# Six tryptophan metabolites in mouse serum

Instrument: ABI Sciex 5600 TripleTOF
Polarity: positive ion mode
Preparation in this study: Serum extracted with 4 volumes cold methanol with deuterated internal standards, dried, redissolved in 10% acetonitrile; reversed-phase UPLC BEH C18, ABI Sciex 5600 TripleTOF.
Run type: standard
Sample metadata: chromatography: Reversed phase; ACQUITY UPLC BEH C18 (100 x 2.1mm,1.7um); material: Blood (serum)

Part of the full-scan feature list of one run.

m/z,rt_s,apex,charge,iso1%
63.9972,83,7.5e3,-,-
144.9871,83,2.3e3,-,-
195.9480,83,1.8e3,-,-
61.0101,83,1.3e3,-,-
256.9592,86,2.8e3,-,-
273.9620,86,2.5e3,-,-
178.9452,86,1.7e3,-,-
245.9672,86,1.2e3,-,-
79.0205,88,2.8e4,1,9
101.0027,88,1.3e3,-,-
97.9679,91,1.2e3,-,-
141.9580,114,2.0e3,-,-
173.0780,174,1.7e3,-,-
206.0443,225,1.4e3,-,-
195.0812,254,9.9e3,1,10
190.0497,257,1.5e3,-,-
305.1563,277,1.4e3,-,-
393.2096,332,1.2e3,-,-
321.1306,443,2.1e3,1,20
185.1146,459,4.6e3,1,8
213.1098,604,1.5e4,1,11
211.1325,611,3.3e3,1,17
233.1146,611,3.2e3,1,15
246.2425,614,3.4e3,-,-
158.9609,614,1.8e3,1,19
226.1799,624,1.6e3,-,-
277.0407,629,2.2e4,-,-
319.1608,635,4.9e3,1,24
250.1777,702,4.9e3,1,16
228.1957,702,3.0e3,1,15
223.0630,720,5.0e3,-,-
309.1306,736,9.5e3,1,15
397.1828,738,6.3e3,1,23
353.1565,738,4.4e3,1,21
245.0785,738,1.4e3,-,-
441.2088,741,3.9e3,1,25
485.2349,743,1.8e3,-,-
409.1616,749,5.6e3,1,25
432.2375,749,3.3e3,-,-
387.1788,749,2.0e3,-,-
241.1408,772,2.3e3,-,-
544.3377,774,2.3e3,-,-
520.3375,780,4.0e3,1,32
808.0796,780,1.5e3,-,-
526.2919,782,7.7e3,1,32
522.3527,785,2.0e3,1,25
195.1007,787,3.6e3,-,-
815.5682,787,1.9e3,-,-
816.5532,787,1.2e3,-,-
502.2906,790,4.5e3,1,37
478.2910,790,2.1e3,1,28
496.3387,790,1.7e3,1,31
766.5376,790,1.6e3,-,-
798.0922,795,1.5e3,-,-
785.0830,795,1.5e3,-,-
809.0842,795,1.4e3,-,-
846.5883,795,1.2e3,-,-
528.3019,798,1.6e3,-,-
830.5629,800,2.2e3,-,-
808.0660,800,2.1e3,-,-
800.5834,800,1.8e3,-,-
817.5692,800,1.7e3,-,-
785.0915,803,2.9e3,-,-
568.3373,803,2.0e3,-,-
777.5640,803,1.4e3,-,-
770.5619,803,1.3e3,-,-
506.3592,806,9.1e3,-,-
819.5961,806,4.9e3,-,-
799.6006,806,3.3e3,1,37
822.6152,806,2.5e3,-,-
816.0616,806,2.1e3,-,-
760.6822,806,1.6e3,-,-
479.3329,806,1.5e3,-,-
833.0758,806,1.4e3,-,-
747.6078,806,1.3e3,-,-
820.5826,808,4.8e3,-,-
425.2784,808,1.8e3,-,-
889.5264,808,1.3e3,-,-
832.5799,811,2.1e4,-,-
784.0943,811,4.9e3,-,-
736.5735,811,1.8e3,-,-
435.2629,811,1.7e3,2,33
806.0712,811,1.3e3,-,-
811.6020,813,3.1e5,-,-
734.5671,813,1.1e4,-,-
747.5706,813,2.7e3,-,-
838.5595,813,2.6e3,2,111
802.0517,813,2.3e3,-,-
779.5690,813,2.2e3,-,-
810.7017,813,2.2e3,-,-
825.5579,813,1.8e3,-,-
766.5758,813,1.5e3,-,-
577.5125,813,1.2e3,-,-
744.5508,816,4.0e3,-,-
807.5687,816,2.8e3,-,-
859.5854,816,1.7e3,-,-
339.1613,816,1.6e3,-,-
759.6459,816,1.5e3,-,-
798.0889,816,1.5e3,-,-
796.5922,819,4.9e3,-,-
758.5669,819,4.5e3,-,-
769.5862,819,3.3e3,-,-
786.6888,819,3.0e3,-,-
819.8620,819,2.9e3,-,-
803.5910,819,2.3e3,-,-
920.2026,819,2.0e3,-,-
721.5907,819,1.4e3,-,-
877.5688,819,1.4e3,-,-
813.6104,821,1.6e4,-,-
818.5965,821,6.9e3,-,-
795.6025,821,5.4e3,-,-
735.5699,821,5.0e3,1,42
797.5898,821,4.9e3,-,-
839.5591,821,3.5e3,-,-
896.0483,821,3.1e3,-,-
821.6265,821,2.4e3,1,36
339.1818,821,1.9e3,-,-
822.0907,821,1.5e3,-,-
397.1765,821,1.3e3,-,-
894.9932,824,5.1e3,-,-
785.0823,824,3.6e3,-,-
801.5542,824,3.4e3,-,-
424.7760,824,2.3e3,-,-
632.2761,824,2.3e3,-,-
759.6286,824,2.3e3,-,-
842.5750,824,2.2e3,-,-
813.6804,824,1.7e3,-,-
766.5531,824,1.5e3,-,-
860.5498,824,1.2e3,-,-
821.5880,826,4.7e3,1,68
806.5648,826,4.6e3,-,-
769.5551,826,4.0e3,-,-
796.0720,826,2.0e3,-,-
796.7521,826,1.9e3,-,-
842.9684,826,1.9e3,-,-
421.2629,826,1.8e3,-,-
848.6222,826,1.3e3,-,-
812.6053,829,7.4e4,-,-
746.5688,829,7.8e3,-,-
814.6059,829,4.1e3,1,28
822.5890,829,2.9e3,-,-
888.5216,829,2.8e3,-,-
803.0466,829,1.9e3,-,-
848.5638,829,1.8e3,-,-
420.2680,829,1.6e3,-,-
834.6640,829,1.5e3,-,-
816.8242,829,1.4e3,-,-
810.5984,831,4.0e5,-,-
720.5907,831,3.5e3,-,-
793.5587,831,3.3e3,-,-
724.5267,831,2.6e3,-,-
827.0612,831,2.6e3,2,129
810.1008,831,2.6e3,-,-
820.8685,831,2.3e3,-,-
361.1672,831,2.0e3,-,-
399.7671,831,1.5e3,-,-
824.6068,831,1.5e3,-,-
524.3679,834,5.3e3,1,38
776.5504,834,3.7e3,-,-
433.7631,834,3.1e3,-,-
792.5555,834,2.9e3,-,-
756.5553,834,2.6e3,-,-
808.0739,834,2.2e3,-,-
851.5669,834,2.1e3,-,-
423.7617,834,2.1e3,-,-
897.1004,834,1.7e3,-,-
627.5323,834,1.6e3,-,-
725.5204,834,1.4e3,-,-
768.5514,837,5.8e3,-,-
818.8550,837,4.5e3,-,-
858.5902,837,4.2e3,-,-
778.5711,837,3.1e3,-,-
839.0629,837,3.0e3,-,-
802.5487,837,2.8e3,-,-
809.0145,837,2.6e3,-,-
839.6201,837,2.5e3,-,-
828.5593,837,2.3e3,-,-
843.4587,837,2.3e3,-,-
841.5699,837,2.0e3,-,-
896.0572,837,1.9e3,-,-
807.6361,837,1.7e3,-,-
862.6266,837,1.3e3,-,-
796.5835,839,6.3e3,-,-
747.5957,839,4.3e3,-,-
339.1762,839,3.0e3,-,-
827.0707,839,2.5e3,-,-
830.0660,839,1.9e3,-,-
432.7649,839,1.8e3,-,-
445.7631,839,1.8e3,-,-
850.5511,839,1.5e3,-,-
768.5845,842,5.5e3,-,-
795.7402,842,4.4e3,-,-
805.5775,842,1.8e3,-,-
892.8765,842,1.5e3,-,-
840.5689,842,1.4e3,-,-
851.0689,842,1.3e3,-,-
826.0563,844,2.0e3,-,-
822.0976,844,2.0e3,-,-
806.5733,847,5.0e3,1,45
826.5852,847,4.8e3,-,-
422.2638,847,4.2e3,-,-
810.0840,847,2.7e3,-,-
434.7613,847,2.6e3,2,38
434.2640,847,2.0e3,-,-
446.2666,847,2.0e3,2,63
819.5841,847,1.8e3,-,-
758.1556,847,1.5e3,-,-
818.0666,847,1.5e3,-,-
833.6406,847,1.2e3,-,-
876.5563,850,2.4e3,-,-
813.6749,850,1.9e3,-,-
810.6987,850,1.9e3,-,-
338.1717,850,1.7e3,-,-
423.7608,850,1.5e3,-,-
890.5319,852,2.5e3,-,-
840.0648,852,2.1e3,2,141
817.8386,852,2.0e3,-,-
796.7492,852,2.0e3,-,-
806.0801,852,1.9e3,-,-
874.5777,852,1.4e3,-,-
834.5982,855,1.6e5,-,-
745.5863,855,3.1e3,-,-
748.5791,855,2.4e3,-,-
839.0543,855,2.3e3,-,-
814.0549,855,2.1e3,-,-
800.5988,855,1.9e3,-,-
377.2038,855,1.4e3,-,-
496.3414,855,1.4e3,-,-
335.1249,857,6.5e3,-,-
809.6519,857,5.2e3,-,-
809.0875,857,4.0e3,-,-
759.6338,857,3.3e3,-,-
801.5596,857,2.5e3,-,-
770.5559,857,2.2e3,-,-
397.3329,857,1.6e3,-,-
794.7294,860,9.7e3,-,-
811.0909,860,4.0e3,-,-
802.5690,860,3.7e3,-,-
827.5674,860,2.7e3,-,-
851.5659,860,2.1e3,-,-
339.1584,860,2.0e3,-,-
433.2608,860,1.6e3,-,-
313.2358,860,1.5e3,-,-
752.5499,860,1.3e3,-,-
824.5359,860,1.3e3,-,-
399.2499,863,1.9e4,-,-
920.2091,863,3.2e3,-,-
747.6069,863,3.1e3,-,-
821.0794,863,2.3e3,-,-
807.5583,863,1.9e3,-,-
848.6245,863,1.7e3,-,-
797.0807,863,1.5e3,-,-
622.4069,863,1.4e3,-,-
785.6480,865,5.1e3,-,-
871.8749,865,2.5e3,-,-
803.0564,865,2.4e3,-,-
750.5413,865,2.3e3,-,-
792.5407,865,1.7e3,-,-
768.5621,868,7.3e3,-,-
808.0236,868,3.7e3,-,-
764.5938,868,2.4e3,-,-
784.0772,868,2.3e3,-,-
822.0910,868,2.1e3,-,-
838.6195,870,5.3e3,-,-
420.7653,870,3.9e3,-,-
860.6118,870,3.5e3,1,67
817.0557,870,2.1e3,-,-
813.5555,870,2.0e3,-,-
838.5595,870,2.0e3,-,-
833.0770,870,1.6e3,-,-
420.2633,870,1.5e3,-,-
309.1333,870,1.4e3,-,-
789.6077,873,2.7e4,-,-
833.5842,873,1.2e4,-,-
869.7652,873,8.4e3,-,-
421.7629,873,6.1e3,-,-
826.5541,873,5.9e3,-,-
812.6708,873,4.3e3,1,47
769.5913,873,3.3e3,-,-
778.5638,873,2.7e3,-,-
720.5853,873,2.6e3,-,-
827.0696,873,2.5e3,-,-
828.5509,873,1.9e3,-,-
399.7675,873,1.8e3,-,-
361.1643,873,1.4e3,-,-
851.0538,873,1.3e3,-,-
469.1836,875,4.3e3,-,-
876.5704,875,3.6e3,-,-
384.3237,875,1.5e3,-,-
801.6169,875,1.5e3,-,-
779.5933,875,1.4e3,-,-
184.0727,875,1.4e3,-,-
825.5578,878,1.6e3,-,-
821.0891,878,1.6e3,-,-
791.6185,878,1.6e3,-,-
843.9804,878,1.6e3,-,-
813.5415,878,1.5e3,-,-
837.6129,881,1.2e4,-,-
802.0524,881,3.4e3,-,-
795.5644,881,2.7e3,-,-
339.1640,881,2.0e3,-,-
434.2640,881,1.9e3,-,-
420.2594,881,1.7e3,-,-
745.5989,881,1.4e3,-,-
820.6068,883,5.8e3,-,-
769.5592,883,4.6e3,-,-
747.5693,883,3.8e3,-,-
799.6013,883,3.0e3,-,-
447.2599,883,2.3e3,-,-
817.5716,883,2.2e3,-,-
744.5500,883,2.1e3,-,-
793.5545,883,2.0e3,-,-
834.6752,883,1.9e3,-,-
784.1324,883,1.4e3,-,-
825.6169,883,1.2e3,-,-
835.6014,886,9.2e4,-,-
816.0579,886,3.7e3,-,-
785.1067,886,3.6e3,-,-
890.5243,886,2.4e3,-,-
775.6022,886,2.3e3,-,-
770.5881,886,1.9e3,-,-
806.0759,886,1.6e3,-,-
443.3343,886,1.3e3,-,-
778.5776,888,3.9e3,-,-
422.7618,888,3.8e3,2,60
758.5718,888,3.7e3,-,-
422.2688,888,3.1e3,-,-
724.5237,888,3.0e3,-,-
896.0391,888,2.6e3,-,-
479.3259,888,1.5e3,-,-
842.9749,891,3.0e3,-,-
83.9966,891,1.8e3,-,-
816.5800,891,1.6e3,-,-
718.5655,891,1.2e3,-,-
759.5694,894,4.4e3,-,-
840.5693,894,3.1e3,-,-
284.2943,894,2.4e3,-,-
750.5407,894,2.0e3,-,-
802.5953,894,1.7e3,-,-
425.2755,894,1.4e3,-,-
786.5986,896,1.0e6,-,-
337.1668,896,3.7e3,-,-
808.0158,896,3.1e3,-,-
824.5470,896,3.1e3,1,79
770.5531,896,2.3e3,-,-
790.5410,896,1.6e3,-,-
338.1690,896,1.5e3,-,-
870.8194,899,5.5e3,-,-
821.6281,899,2.4e3,-,-
796.7591,899,1.6e3,-,-
798.5965,901,5.6e3,-,-
815.5581,901,5.5e3,-,-
843.4553,901,3.3e3,-,-
796.7472,901,2.8e3,-,-
850.5717,901,1.9e3,-,-
831.5626,901,1.6e3,-,-
856.5800,904,1.2e4,1,66
795.6024,904,4.6e3,-,-
814.6151,904,4.3e3,-,-
507.3630,904,4.0e3,1,48
721.5878,904,2.5e3,-,-
859.5883,904,2.0e3,-,-
815.6044,904,1.2e3,-,-
807.5621,907,4.5e3,2,62
819.5942,907,4.2e3,-,-
752.5541,907,2.3e3,-,-
836.6075,909,3.7e4,-,-
768.5863,909,6.3e3,-,-
839.5606,909,2.7e3,-,-
842.4033,909,2.7e3,-,-
839.0746,909,2.1e3,-,-
776.5484,909,2.0e3,-,-
434.2626,909,1.3e3,-,-
796.6084,912,3.9e3,-,-
800.5764,912,3.4e3,-,-
413.2740,912,2.7e3,-,-
816.5665,912,2.6e3,1,62
424.7708,912,2.4e3,-,-
827.5699,912,1.9e3,-,-
436.7720,912,1.7e3,-,-
627.5367,912,1.6e3,-,-
404.7859,912,1.5e3,-,-
825.5412,912,1.5e3,-,-
822.6150,912,1.5e3,-,-
751.5366,912,1.2e3,-,-
787.6022,914,1.4e6,-,-
814.5584,914,4.7e3,-,-
858.5933,914,3.6e3,-,-
758.1689,914,3.2e3,-,-
840.5768,914,2.2e3,-,-
813.5573,914,2.0e3,-,-
124.9636,914,1.6e3,-,-
756.5526,914,1.3e3,-,-
391.2806,914,1.2e3,-,-
759.6306,917,3.9e3,-,-
842.3951,917,3.2e3,-,-
888.5225,917,2.1e3,-,-
822.5858,917,1.6e3,-,-
768.5501,920,6.1e3,-,-
861.6148,920,2.9e3,-,-
